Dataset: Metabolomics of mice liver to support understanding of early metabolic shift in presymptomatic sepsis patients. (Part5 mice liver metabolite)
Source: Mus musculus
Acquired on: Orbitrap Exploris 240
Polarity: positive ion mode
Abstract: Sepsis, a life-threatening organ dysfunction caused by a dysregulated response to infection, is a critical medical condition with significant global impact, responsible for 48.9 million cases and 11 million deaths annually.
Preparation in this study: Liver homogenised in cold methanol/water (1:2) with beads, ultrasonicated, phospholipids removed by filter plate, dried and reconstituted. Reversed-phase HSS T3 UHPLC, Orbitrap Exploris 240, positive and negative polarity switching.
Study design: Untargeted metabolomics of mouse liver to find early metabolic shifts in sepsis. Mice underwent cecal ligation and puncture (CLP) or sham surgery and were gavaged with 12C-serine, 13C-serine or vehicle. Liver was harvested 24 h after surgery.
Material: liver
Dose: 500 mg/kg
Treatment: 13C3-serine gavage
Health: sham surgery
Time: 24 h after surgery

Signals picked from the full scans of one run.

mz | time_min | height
364.700 | 6.36 | 2.3e5
731.393 | 6.36 | 2.1e5
187.108 | 6.36 | 1.9e5
638.843 | 6.36 | 1.7e5
395.726 | 6.36 | 1.5e5
638.342 | 6.36 | 1.2e5
638.593 | 6.36 | 1.2e5
837.706 | 6.36 | 1.0e5
656.353 | 6.36 | 9.7e4
472.264 | 6.36 | 9.4e4
691.353 | 6.37 | 9.0e5
537.327 | 6.37 | 8.8e5
590.334 | 6.37 | 5.5e5
836.453 | 6.37 | 3.6e5
584.340 | 6.37 | 3.5e5
565.304 | 6.37 | 3.3e5
761.727 | 6.37 | 3.3e5
608.339 | 6.37 | 2.8e5
563.851 | 6.37 | 2.4e5
319.140 | 6.37 | 2.2e5
353.224 | 6.37 | 1.6e5
592.820 | 6.37 | 1.4e5
485.754 | 6.37 | 1.1e5
492.288 | 6.37 | 1.0e5
272.186 | 6.38 | 1.1e6
333.156 | 6.38 | 5.6e5
595.006 | 6.38 | 4.9e5
329.150 | 6.38 | 4.7e5
253.164 | 6.38 | 3.9e5
665.713 | 6.38 | 2.7e5
516.319 | 6.38 | 2.5e5
645.349 | 6.38 | 2.4e5
416.213 | 6.38 | 2.3e5
507.267 | 6.38 | 1.9e5
751.864 | 6.38 | 1.5e5
665.379 | 6.38 | 1.3e5
717.683 | 6.38 | 1.0e5
540.663 | 6.39 | 9.9e5
393.745 | 6.39 | 4.5e5
784.941 | 6.39 | 3.1e5
634.315 | 6.39 | 3.0e5
395.750 | 6.39 | 2.3e5
810.994 | 6.39 | 1.6e5
102.091 | 6.39 | 1.3e5
421.281 | 6.39 | 1.2e5
627.954 | 6.40 | 3.5e5
784.690 | 6.40 | 3.3e5
628.154 | 6.40 | 2.5e5
576.827 | 6.40 | 2.5e5
379.221 | 6.40 | 2.2e5
786.644 | 6.40 | 1.9e5
627.753 | 6.40 | 1.7e5
384.887 | 6.40 | 1.7e5
784.441 | 6.40 | 1.6e5
591.326 | 6.40 | 1.4e5
532.780 | 6.40 | 1.4e5
729.880 | 6.40 | 1.2e5
306.145 | 6.42 | 1.1e6
263.142 | 6.42 | 7.4e5
507.789 | 6.42 | 3.0e5
276.134 | 6.42 | 2.5e5
786.845 | 6.42 | 2.4e5
537.783 | 6.42 | 2.4e5
672.713 | 6.42 | 1.7e5
623.369 | 6.42 | 1.4e5
261.127 | 6.42 | 1.3e5
278.233 | 6.42 | 1.1e5
672.545 | 6.42 | 1.1e5
534.286 | 6.42 | 1.0e5
418.753 | 6.43 | 9.0e5
302.208 | 6.43 | 6.3e5
402.233 | 6.43 | 6.0e5
482.764 | 6.43 | 4.2e5
417.745 | 6.43 | 4.2e5
387.260 | 6.43 | 4.1e5
324.189 | 6.43 | 3.0e5
469.811 | 6.43 | 2.2e5
366.202 | 6.43 | 1.9e5
541.296 | 6.43 | 1.3e5
650.858 | 6.43 | 1.2e5
701.419 | 6.43 | 1.1e5
701.912 | 6.44 | 7.2e5
524.598 | 6.44 | 5.9e5
632.012 | 6.44 | 5.3e5
105.033 | 6.44 | 4.3e5
180.066 | 6.44 | 3.7e5
346.216 | 6.44 | 3.3e5
703.128 | 6.44 | 2.4e5
742.422 | 6.44 | 2.3e5
358.223 | 6.44 | 1.9e5
702.877 | 6.44 | 1.8e5
474.511 | 6.44 | 1.6e5
736.075 | 6.44 | 1.4e5
430.209 | 6.44 | 1.0e5
780.947 | 6.45 | 6.1e5
512.300 | 6.45 | 5.8e5
724.129 | 6.45 | 3.5e5
613.330 | 6.45 | 3.3e5
686.390 | 6.45 | 3.0e5
641.002 | 6.45 | 2.9e5
202.180 | 6.45 | 2.7e5
768.449 | 6.45 | 2.7e5
564.343 | 6.45 | 2.1e5
786.394 | 6.45 | 2.0e5
81.070 | 6.45 | 1.9e5
712.904 | 6.45 | 1.9e5
360.202 | 6.45 | 1.3e5
127.075 | 6.45 | 1.3e5
528.291 | 6.45 | 1.3e5
649.808 | 6.45 | 1.2e5
252.079 | 6.45 | 1.2e5
596.130 | 6.45 | 1.1e5
810.933 | 6.45 | 1.0e5
333.300 | 6.45 | 9.2e4
216.123 | 6.46 | 1.1e6
202.107 | 6.46 | 1.0e6
332.218 | 6.46 | 8.9e5
272.089 | 6.46 | 8.1e5
724.380 | 6.46 | 5.7e5
724.631 | 6.46 | 5.3e5
701.044 | 6.46 | 4.6e5
583.378 | 6.46 | 3.1e5
421.256 | 6.46 | 2.9e5
260.130 | 6.46 | 2.8e5
526.833 | 6.46 | 2.7e5
156.102 | 6.46 | 2.3e5
198.112 | 6.46 | 2.1e5
903.810 | 6.46 | 1.8e5
687.378 | 6.46 | 1.6e5
589.984 | 6.46 | 1.3e5
462.291 | 6.46 | 1.0e5
678.110 | 6.47 | 8.9e5
733.903 | 6.47 | 8.1e5
678.360 | 6.47 | 8.0e5
677.859 | 6.47 | 5.6e5
522.794 | 6.47 | 3.1e5
611.989 | 6.47 | 2.5e5
695.618 | 6.47 | 2.4e5
704.388 | 6.47 | 2.3e5
316.223 | 6.47 | 2.1e5
215.139 | 6.47 | 1.7e5
389.588 | 6.47 | 1.6e5
658.360 | 6.48 | 8.5e5
249.127 | 6.48 | 8.3e5
276.134 | 6.48 | 8.1e5
117.070 | 6.48 | 8.1e5
205.083 | 6.48 | 6.5e5
784.083 | 6.48 | 5.9e5
371.228 | 6.48 | 5.6e5
711.400 | 6.48 | 5.3e5
588.565 | 6.48 | 4.8e5
359.229 | 6.48 | 4.1e5
754.893 | 6.48 | 3.9e5
86.096 | 6.48 | 3.6e5
267.168 | 6.48 | 3.4e5
573.818 | 6.48 | 2.8e5
588.816 | 6.48 | 2.5e5
450.761 | 6.48 | 2.3e5
766.401 | 6.48 | 2.2e5
598.835 | 6.48 | 1.2e5
710.371 | 6.48 | 9.9e4
530.320 | 6.49 | 7.1e5
536.299 | 6.49 | 4.3e5
430.244 | 6.49 | 2.9e5
420.256 | 6.49 | 2.9e5
316.127 | 6.49 | 2.3e5
334.179 | 6.49 | 1.6e5
695.395 | 6.49 | 1.1e5
141.091 | 6.49 | 9.7e4
377.185 | 6.49 | 9.5e4
478.319 | 6.50 | 1.2e6
470.297 | 6.50 | 1.1e6
472.324 | 6.50 | 7.7e5
559.672 | 6.50 | 7.3e5
378.734 | 6.50 | 6.2e5
508.612 | 6.50 | 6.0e5
458.309 | 6.50 | 5.8e5
822.775 | 6.50 | 5.5e5
285.124 | 6.50 | 4.8e5
492.817 | 6.50 | 4.7e5
492.279 | 6.50 | 3.2e5
565.297 | 6.50 | 2.9e5
773.406 | 6.50 | 2.1e5
617.584 | 6.50 | 2.1e5
683.853 | 6.50 | 2.0e5
491.286 | 6.50 | 1.8e5
753.396 | 6.50 | 1.6e5
489.310 | 6.50 | 1.3e5
652.311 | 6.50 | 1.2e5
626.345 | 6.50 | 1.1e5
628.403 | 6.52 | 1.0e6
424.753 | 6.52 | 7.8e5
309.144 | 6.52 | 5.2e5
675.881 | 6.52 | 3.4e5
751.178 | 6.52 | 3.0e5
586.831 | 6.52 | 2.4e5
829.210 | 6.52 | 2.3e5
317.147 | 6.52 | 2.3e5
414.248 | 6.52 | 2.0e5
750.978 | 6.52 | 1.9e5
782.397 | 6.52 | 1.9e5
726.764 | 6.52 | 1.7e5
652.567 | 6.52 | 1.5e5
287.137 | 6.53 | 1.2e6
526.961 | 6.53 | 1.1e6
787.955 | 6.53 | 1.1e6
387.260 | 6.53 | 7.6e5
243.170 | 6.53 | 7.4e5
174.149 | 6.53 | 6.1e5
673.358 | 6.53 | 4.7e5
446.260 | 6.53 | 4.3e5
401.287 | 6.53 | 4.0e5
166.086 | 6.53 | 3.7e5
72.081 | 6.53 | 3.4e5
546.313 | 6.53 | 2.9e5
636.690 | 6.53 | 2.7e5
843.017 | 6.53 | 2.6e5
409.242 | 6.53 | 2.0e5
751.378 | 6.53 | 2.0e5
789.936 | 6.53 | 2.0e5
579.980 | 6.53 | 2.0e5
843.616 | 6.53 | 2.0e5
288.192 | 6.53 | 1.5e5
99.044 | 6.53 | 1.3e5
798.947 | 6.53 | 1.2e5
795.430 | 6.53 | 1.2e5
314.217 | 6.53 | 1.1e5
90.055 | 6.53 | 1.1e5
297.127 | 6.54 | 9.3e5
578.953 | 6.54 | 7.5e5
702.372 | 6.54 | 5.3e5
386.719 | 6.54 | 4.8e5
765.185 | 6.54 | 4.6e5
765.386 | 6.54 | 4.5e5
484.275 | 6.54 | 3.8e5
712.392 | 6.54 | 3.3e5
485.280 | 6.54 | 3.2e5
765.586 | 6.54 | 3.0e5
765.787 | 6.54 | 2.9e5
665.016 | 6.54 | 2.5e5
682.379 | 6.54 | 2.4e5
725.909 | 6.54 | 2.3e5
501.246 | 6.54 | 2.0e5
616.343 | 6.54 | 1.9e5
486.256 | 6.54 | 1.9e5
850.178 | 6.54 | 1.7e5
388.184 | 6.54 | 1.5e5
670.343 | 6.54 | 1.2e5
372.202 | 6.55 | 3.5e5
624.843 | 6.55 | 3.2e5
634.314 | 6.55 | 2.8e5
274.176 | 6.55 | 2.7e5
463.759 | 6.55 | 2.6e5
507.303 | 6.55 | 1.9e5
565.798 | 6.55 | 1.8e5
667.344 | 6.55 | 1.7e5
705.385 | 6.55 | 1.7e5
530.284 | 6.55 | 1.5e5
868.430 | 6.55 | 1.4e5
418.265 | 6.55 | 1.4e5
485.327 | 6.56 | 1.0e6
478.272 | 6.56 | 9.4e5
503.325 | 6.56 | 3.9e5
345.213 | 6.56 | 3.4e5
364.227 | 6.56 | 3.3e5
638.053 | 6.56 | 2.9e5
629.995 | 6.56 | 1.8e5
575.824 | 6.56 | 1.2e5
504.265 | 6.56 | 9.8e4
578.359 | 6.57 | 8.5e5
620.338 | 6.57 | 5.1e5
781.404 | 6.57 | 3.5e5
785.393 | 6.57 | 1.4e5
687.879 | 6.57 | 9.9e4
243.170 | 6.58 | 1.0e6
874.830 | 6.58 | 9.6e5
875.031 | 6.58 | 8.6e5
874.630 | 6.58 | 7.2e5
729.194 | 6.58 | 7.1e5
875.232 | 6.58 | 6.8e5
371.235 | 6.58 | 5.9e5
875.432 | 6.58 | 5.4e5
729.027 | 6.58 | 5.3e5
598.357 | 6.58 | 4.2e5
509.201 | 6.58 | 4.2e5
438.725 | 6.58 | 3.2e5
487.219 | 6.58 | 3.1e5
697.705 | 6.58 | 2.9e5
874.429 | 6.58 | 2.7e5
223.154 | 6.58 | 2.2e5
728.860 | 6.58 | 2.1e5
732.857 | 6.58 | 1.6e5
86.096 | 6.59 | 1.1e6
467.238 | 6.59 | 1.0e6
383.723 | 6.59 | 8.5e5
797.601 | 6.59 | 7.2e5
796.599 | 6.59 | 6.8e5
664.334 | 6.59 | 4.5e5
558.832 | 6.59 | 4.5e5
603.848 | 6.59 | 4.3e5
822.411 | 6.59 | 4.1e5
807.579 | 6.59 | 4.0e5
822.813 | 6.59 | 4.0e5
542.348 | 6.59 | 3.8e5
612.375 | 6.59 | 3.4e5
807.410 | 6.59 | 2.8e5
807.787 | 6.59 | 1.8e5
331.989 | 6.60 | 8.8e5
636.348 | 6.60 | 8.3e5
274.176 | 6.60 | 7.9e5
574.319 | 6.60 | 7.8e5
336.192 | 6.60 | 7.6e5
607.369 | 6.60 | 7.5e5
302.207 | 6.60 | 6.2e5
664.502 | 6.60 | 4.5e5
522.340 | 6.60 | 4.4e5
742.549 | 6.60 | 4.2e5
511.793 | 6.60 | 4.1e5
358.174 | 6.60 | 4.1e5
490.287 | 6.60 | 3.7e5
324.190 | 6.60 | 3.7e5
742.381 | 6.60 | 3.6e5
497.480 | 6.60 | 3.5e5
822.612 | 6.60 | 3.3e5
524.003 | 6.60 | 3.1e5
296.158 | 6.60 | 2.8e5
638.120 | 6.60 | 1.2e5
449.241 | 6.62 | 9.9e5
368.161 | 6.62 | 7.3e5
373.281 | 6.62 | 6.4e5
566.795 | 6.62 | 4.7e5
413.755 | 6.62 | 4.3e5
646.319 | 6.62 | 3.7e5
398.231 | 6.62 | 2.4e5
503.261 | 6.62 | 2.4e5
225.160 | 6.62 | 2.3e5
382.245 | 6.62 | 1.3e5
127.075 | 6.62 | 9.4e4
449.040 | 6.63 | 8.6e5
449.441 | 6.63 | 7.2e5
495.329 | 6.63 | 6.3e5
255.132 | 6.63 | 5.2e5
580.070 | 6.63 | 4.3e5
579.819 | 6.63 | 3.5e5
761.779 | 6.63 | 3.0e5
213.160 | 6.63 | 2.9e5
586.340 | 6.63 | 2.9e5
772.757 | 6.63 | 2.6e5
187.096 | 6.63 | 2.5e5
623.592 | 6.63 | 2.5e5
755.057 | 6.63 | 2.2e5
171.101 | 6.63 | 2.1e5
617.815 | 6.63 | 1.9e5
153.091 | 6.63 | 1.4e5
209.078 | 6.63 | 1.1e5
474.288 | 6.64 | 8.3e5
831.415 | 6.64 | 7.6e5
831.618 | 6.64 | 7.6e5
831.217 | 6.64 | 7.1e5
831.820 | 6.64 | 5.3e5
799.804 | 6.64 | 3.7e5
800.004 | 6.64 | 3.6e5
623.842 | 6.64 | 3.5e5
831.017 | 6.64 | 3.0e5
799.603 | 6.64 | 3.0e5
568.346 | 6.64 | 2.7e5
704.069 | 6.64 | 2.6e5
527.355 | 6.64 | 2.3e5
771.063 | 6.64 | 2.3e5
509.285 | 6.64 | 2.2e5
651.708 | 6.64 | 2.1e5
453.756 | 6.64 | 2.0e5
612.647 | 6.64 | 1.8e5
692.847 | 6.64 | 1.7e5
377.146 | 6.65 | 9.6e5
607.847 | 6.65 | 6.2e5
596.328 | 6.65 | 6.1e5
399.128 | 6.65 | 5.2e5
780.154 | 6.65 | 3.3e5
705.370 | 6.65 | 2.7e5
708.740 | 6.65 | 2.6e5
327.137 | 6.65 | 2.6e5
800.205 | 6.65 | 2.4e5
603.661 | 6.65 | 2.3e5
800.403 | 6.65 | 2.1e5
199.126 | 6.65 | 2.0e5
699.403 | 6.65 | 1.8e5
710.384 | 6.65 | 1.8e5
799.402 | 6.65 | 1.8e5
961.485 | 6.65 | 1.7e5
350.206 | 6.65 | 1.4e5
604.985 | 6.66 | 1.1e6
338.205 | 6.66 | 8.1e5
545.773 | 6.66 | 5.8e5
665.356 | 6.66 | 5.7e5
646.884 | 6.66 | 5.4e5
318.202 | 6.66 | 5.2e5
516.339 | 6.66 | 4.9e5
203.139 | 6.66 | 4.2e5
586.808 | 6.66 | 3.1e5
